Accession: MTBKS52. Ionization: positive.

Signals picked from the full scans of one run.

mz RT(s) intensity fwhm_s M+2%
259.039 167 6.8e1 2 -
516.225 167 4.1e1 4 -
159.027 167 5.7e1 3 -
158.079 167 2.1e1 6 -
322.211 168 5.4e1 4 -
156.062 169 2.1e1 2 -
111.019 169 2.0e1 5 -
158.961 169 7.0e1 55 -
128.952 169 3.3e1 9 -
132.100 171 3.9e1 3 -
189.120 173 6.0e1 3 -
339.080 173 1.5e1 3 -
186.955 174 2.3e1 6 -
111.017 174 2.3e1 12 -
179.131 174 2.2e1 4 -
235.143 175 7.8e1 3 -
363.157 175 4.5e1 4 -
342.210 176 7.6e1 4 -
335.110 176 4.5e1 5 -
328.195 176 2.1e1 3 -
243.132 177 6.5e1 3 -
302.199 177 1.7e1 5 -
320.125 177 2.0e1 5 -
229.155 178 5.2e1 4 -
116.072 179 1.8e1 11 -
158.001 179 2.9e1 7 -
128.948 181 3.4e1 10 -
314.090 183 1.6e1 3 -
113.960 184 5.0e1 6 -
111.020 184 2.4e1 4 -
157.999 185 2.6e1 12 -
158.960 187 7.6e1 9 -
295.157 187 2.5e1 3 -
141.959 188 4.5e1 38 -
886.210 189 4.6e1 3 -
128.950 189 3.7e1 9 -
158.961 190 6.8e1 17 -
223.108 192 4.7e1 4 -
303.139 192 3.8e1 2 -
186.957 192 2.4e1 6 -
249.074 194 5.3e1 3 -
353.080 194 4.5e1 3 -
231.062 194 2.3e1 3 -
165.049 194 1.7e1 4 -
237.121 195 5.6e1 3 -
130.968 195 3.4e1 3 -
563.236 196 2.5e1 4 -
113.963 197 5.5e1 31 -
111.017 197 2.2e1 3 -
421.131 198 1.5e1 5 -
338.081 199 7.6e1 2 -
375.224 199 2.1e1 3 -
128.950 199 3.6e1 19 -
130.007 200 1.6e1 5 -
261.143 201 7.0e1 3 -
757.200 201 4.6e1 2 -
389.209 201 2.4e1 4 -
227.164 201 3.7e1 2 -
158.003 202 2.7e1 12 -
145.083 202 2.1e1 4 -
114.090 203 2.5e1 3 -
581.145 203 6.1e1 5 -
130.966 204 4.8e1 58 -
743.180 204 2.6e1 2 -
570.912 204 1.6e1 4 -
552.248 205 5.6e1 3 -
552.583 205 2.5e1 3 -
141.957 205 3.6e1 8 -
130.004 206 2.2e1 3 -
186.956 206 2.5e1 12 -
113.961 207 5.0e1 5 -
787.205 208 5.4e1 3 -
147.042 208 2.6e1 5 -
111.019 208 2.4e1 21 -
141.958 211 4.5e1 8 -
374.227 211 4.3e1 3 -
356.187 213 1.9e1 2 -
703.200 214 7.3e1 3 -
595.286 214 3.7e1 2 -
349.103 214 2.6e1 3 -
158.003 214 2.4e1 5 -
377.173 214 3.0e1 3 -
293.111 216 6.4e1 3 -
597.131 217 4.6e1 5 -
338.538 217 2.0e1 4 -
1214.181 217 7.1e1 3 -
607.595 217 6.0e1 2 -
681.062 217 3.3e1 3 -
680.054 217 3.2e1 3 -
427.144 217 2.6e1 3 -
581.352 217 1.6e1 3 -
608.098 218 8.4e1 4 -
130.156 219 2.5e1 5 -
128.953 220 3.6e1 5 -
158.000 220 2.6e1 6 -
191.144 221 6.0e1 3 -
444.212 221 5.1e1 3 -
263.142 222 3.6e1 4 -
102.009 223 1.6e1 6 -
743.191 223 8.5e1 5 -
773.185 223 6.0e1 3 -
158.960 224 7.3e1 23 -
113.963 225 5.7e1 22 -
186.958 225 2.3e1 7 -
186.952 226 3.1e1 6 -
667.830 226 3.3e1 4 -
265.154 227 7.1e1 4 -
604.121 227 2.2e1 3 -
582.862 228 4.8e1 4 -
581.379 228 3.3e1 5 -
1218.194 228 2.8e1 4 -
1212.189 228 2.2e1 3 -
332.211 228 1.9e1 3 -
597.136 228 8.5e1 7 -
680.054 228 4.7e1 3 -
461.102 228 2.2e1 6 -
681.064 229 4.5e1 6 -
1183.250 229 3.7e1 4 -
1775.385 229 2.2e1 2 -
607.594 229 6.7e1 5 28
634.045 229 4.8e1 4 -
680.061 229 4.4e1 4 -
587.186 229 2.2e1 4 -
675.073 229 1.5e1 6 -
629.124 230 2.2e1 8 -
432.256 231 1.5e1 3 -
634.056 232 6.3e1 4 -
1742.424 232 3.3e1 4 -
1185.220 232 1.9e1 4 -
207.138 233 2.9e1 3 -
600.600 233 2.1e1 5 -
618.059 234 2.4e1 3 -
591.601 234 2.2e1 3 -
302.193 234 1.9e1 3 -
548.138 234 5.6e1 3 -
1130.274 234 4.4e1 3 -
723.067 235 3.4e1 3 -
177.050 235 2.7e1 3 -
1223.305 236 3.6e1 3 -
649.110 236 2.9e1 5 -
1272.228 236 1.5e1 2 -
1278.218 236 1.7e1 2 -
447.087 237 3.9e1 3 -
333.035 237 2.2e1 3 -
1245.248 237 2.1e1 3 -
351.161 237 1.9e1 4 -
365.125 238 3.2e1 4 -
158.004 238 2.8e1 5 -
111.016 238 2.2e1 5 -
757.196 239 7.6e1 5 -
175.147 239 7.6e1 3 -
113.964 239 4.3e1 10 -
141.958 239 3.1e1 8 -
186.957 239 2.6e1 3 -
632.286 240 4.5e1 2 -
128.950 240 3.0e1 5 -
406.180 241 2.4e1 4 -
158.960 242 8.0e1 8 -
263.132 242 3.6e1 2 -
583.129 242 2.1e1 3 -
660.793 243 4.6e1 3 -
111.015 243 2.5e1 3 -
580.144 243 1.6e1 4 -
618.052 244 8.0e1 3 -
272.111 244 5.5e1 3 -
665.072 244 5.1e1 3 -
591.601 244 4.2e1 3 -
603.102 244 3.2e1 3 -
1167.227 244 2.2e1 3 -
310.030 244 2.1e1 3 -
451.118 244 1.7e1 3 -
1975.983 244 8.4e1 2 -
587.127 244 5.7e1 5 -
1746.316 244 5.7e1 3 -
452.225 244 3.8e1 4 -
1153.246 244 3.8e1 2 -
567.327 245 6.3e1 3 -
1167.227 245 2.2e1 3 -
1152.232 245 1.8e1 4 -
597.134 245 1.5e1 5 -
1295.170 246 7.6e1 2 -
787.208 246 5.1e1 4 -
478.559 246 1.8e1 2 -
753.124 246 1.7e1 4 -
434.011 246 7.0e1 4 -
728.206 246 2.9e1 4 -
503.177 246 1.7e1 3 -
293.063 247 5.5e1 3 -
322.174 247 6.8e1 3 -
111.019 248 1.9e1 5 -
431.088 248 8.3e1 3 -
151.037 249 6.6e1 3 -
159.100 249 5.4e1 2 -
691.978 249 3.2e1 4 -
691.309 249 4.5e1 4 -
481.091 249 2.0e1 4 -
773.176 250 8.1e1 2 -
618.061 250 6.1e1 5 -
587.122 250 5.3e1 6 -
957.105 250 2.4e1 3 -
653.197 250 2.3e1 3 -
1183.194 250 8.7e1 4 30
610.255 250 7.6e1 4 -
592.102 251 6.5e1 3 -
587.128 251 5.5e1 3 -
619.063 251 5.2e1 4 -
603.092 251 3.4e1 5 -
956.123 251 3.0e1 4 -
1747.316 251 2.9e1 3 -
158.002 251 2.4e1 5 -
569.748 251 1.8e1 4 -
181.050 252 7.5e1 3 -
330.546 252 3.3e1 6 -
128.952 252 3.0e1 6 -
581.136 252 2.9e1 3 -
535.143 253 2.3e1 2 -
155.065 253 1.7e1 4 -
598.167 253 5.2e1 2 -
330.236 254 3.9e1 2 -
757.200 254 3.1e1 3 -
655.166 254 3.9e1 3 -
113.963 255 4.3e1 5 -
610.248 255 4.9e1 5 -
237.189 256 8.1e1 4 -
593.153 256 2.5e1 4 -
449.109 257 5.2e1 6 -
1189.305 258 4.4e1 3 -
599.085 258 3.3e1 3 -
618.132 258 2.5e1 5 -
619.116 258 4.4e1 4 -
651.080 258 3.6e1 4 -
553.301 258 3.3e1 3 -
529.032 258 3.1e1 3 -
1214.256 258 2.1e1 4 -
141.958 259 3.6e1 11 -
339.070 260 7.2e1 5 -
611.155 261 6.4e1 8 -
593.142 261 4.1e1 6 -
113.965 261 5.4e1 7 -
608.935 261 2.7e1 4 -
111.020 261 2.5e1 5 -
593.131 262 3.3e1 7 -
609.279 262 3.0e1 2 -
186.957 262 2.7e1 4 -
738.138 262 1.9e1 4 -
756.174 264 7.5e1 4 -
105.032 264 5.6e1 3 -
567.149 264 2.6e1 4 -
337.050 265 5.0e1 3 -
1381.335 265 3.8e1 3 -
316.222 265 2.1e1 3 -
841.116 265 6.1e1 3 -
840.099 265 4.7e1 3 -
801.164 266 8.2e1 3 -
791.185 266 7.4e1 4 -
1302.231 266 5.1e1 2 -
1466.259 266 2.0e1 3 -
679.080 266 8.6e1 3 -
785.178 266 6.2e1 4 -
647.146 266 4.7e1 4 -
842.109 266 2.7e1 4 -
804.769 267 3.1e1 4 -
130.970 268 3.6e1 5 -
736.726 269 7.9e1 3 -
581.150 269 2.4e1 5 -
110.020 269 1.6e1 4 -
737.071 269 7.8e1 4 -
496.209 270 7.0e1 3 -
111.017 270 3.2e1 12 -
186.952 270 2.1e1 4 -
577.149 270 3.9e1 4 -
536.214 271 6.2e1 3 -
772.211 271 5.7e1 2 -
514.893 271 5.3e1 3 -
612.158 271 1.9e1 4 -
578.153 272 1.8e1 7 -
332.210 272 7.0e1 4 -
593.150 272 5.3e1 7 -
566.153 272 3.0e1 2 -
158.000 272 2.9e1 18 -
716.135 273 3.2e1 5 -
113.964 273 6.2e1 25 -
141.958 274 4.5e1 10 -
772.348 274 2.8e1 4 -
147.047 274 2.2e1 3 -
609.164 275 7.2e1 4 -
302.204 276 5.0e1 2 -
789.190 276 2.9e1 5 -
130.009 276 1.5e1 7 -
462.252 277 2.9e1 3 -
363.135 277 5.3e1 3 -
112.017 277 1.5e1 7 -
370.233 278 8.4e1 3 -
163.129 278 4.1e1 3 -
128.951 278 3.8e1 7 -
128.948 278 3.9e1 7 -
186.955 278 2.4e1 4 -
611.149 279 4.2e1 4 -
358.133 280 7.1e1 3 -
137.057 280 4.9e1 5 -
566.251 280 2.3e1 2 -
626.164 280 2.6e1 6 -
468.230 280 2.1e1 4 -
609.170 281 6.8e1 3 -
344.252 281 3.3e1 3 -
545.190 282 2.5e1 4 -
112.012 282 2.1e1 3 -
540.237 282 4.9e1 3 -
313.141 282 4.5e1 3 -
263.094 283 3.7e1 4 -
113.966 284 4.5e1 4 -
736.386 284 2.5e1 6 -
831.223 285 6.7e1 2 -
158.004 285 2.7e1 9 -
866.453 285 1.9e1 3 -
963.246 285 1.5e1 3 -
802.220 287 3.5e1 3 -
626.298 287 1.9e1 4 -
552.283 288 2.8e1 4 -
115.963 288 1.5e1 6 -
186.957 289 3.3e1 7 -
111.019 289 4.1e1 13 -
758.008 290 7.4e1 3 -
625.183 290 2.8e1 5 -
207.066 290 3.2e1 3 -
854.122 291 6.7e1 3 -
823.180 291 6.4e1 5 -
815.189 291 4.7e1 3 -
1654.306 291 4.4e1 2 -
833.201 292 4.4e1 3 -
1234.318 292 1.7e1 3 -
177.053 293 8.3e1 5 -
1565.331 293 4.5e1 3 -
1511.365 293 4.2e1 3 -
763.165 293 2.4e1 3 -
1574.421 293 1.9e1 3 -
1263.318 293 8.1e1 3 -
785.179 293 4.3e1 5 -
648.067 293 3.8e1 3 -
1594.301 294 5.9e1 5 67
414.064 294 2.2e1 5 -
565.131 294 1.9e1 5 -
875.398 294 1.7e1 3 -
793.177 294 4.9e1 4 -
413.061 295 2.6e1 3 -
158.004 295 2.3e1 5 -
851.239 296 4.8e1 4 -
175.145 296 3.6e1 3 -
385.125 297 4.7e1 3 -
678.197 297 2.9e1 4 -
567.163 298 7.3e1 3 -
321.057 298 4.8e1 4 -
158.000 298 2.7e1 4 -
789.159 298 1.8e1 3 -
581.136 298 5.9e1 3 -
355.113 299 7.8e1 4 -
495.126 299 4.3e1 4 -
111.020 299 3.9e1 7 -
594.266 301 7.3e1 4 -
113.961 301 5.6e1 8 -
700.167 301 5.0e1 3 -
624.268 301 2.9e1 5 -
831.218 301 2.6e1 3 -
487.205 301 1.6e1 3 -
510.231 301 4.4e1 3 -
625.153 301 1.6e1 4 -
517.150 301 1.6e1 4 -
189.091 302 3.9e1 3 -
773.203 302 3.1e1 4 -
111.978 302 1.8e1 9 -
130.008 302 1.7e1 5 -
774.258 303 2.5e1 3 -
493.131 303 3.9e1 7 -
701.160 304 4.8e1 4 -
331.082 304 4.5e1 5 -
128.951 304 4.2e1 17 -
186.957 304 2.7e1 15 -
141.958 304 4.4e1 19 -
186.953 304 2.3e1 5 -
596.268 305 4.9e1 3 -
589.180 305 3.9e1 3 -
111.016 305 3.8e1 19 -
689.193 306 3.4e1 4 -
607.168 306 1.5e1 4 -
463.148 306 5.1e1 4 -
448.186 306 2.2e1 4 -
425.201 307 4.1e1 4 -
127.038 307 3.1e1 3 -
838.729 307 7.0e1 4 -
838.383 307 6.5e1 3 -
128.954 308 3.6e1 6 -
177.051 308 2.8e1 2 -
552.236 308 5.2e1 4 -
358.268 308 3.6e1 5 -
141.955 309 4.0e1 8 -
594.264 309 7.3e1 7 -
157.998 310 2.8e1 9 -
130.966 311 6.4e1 13 -
588.314 311 7.9e1 3 -
336.181 312 3.8e1 4 -
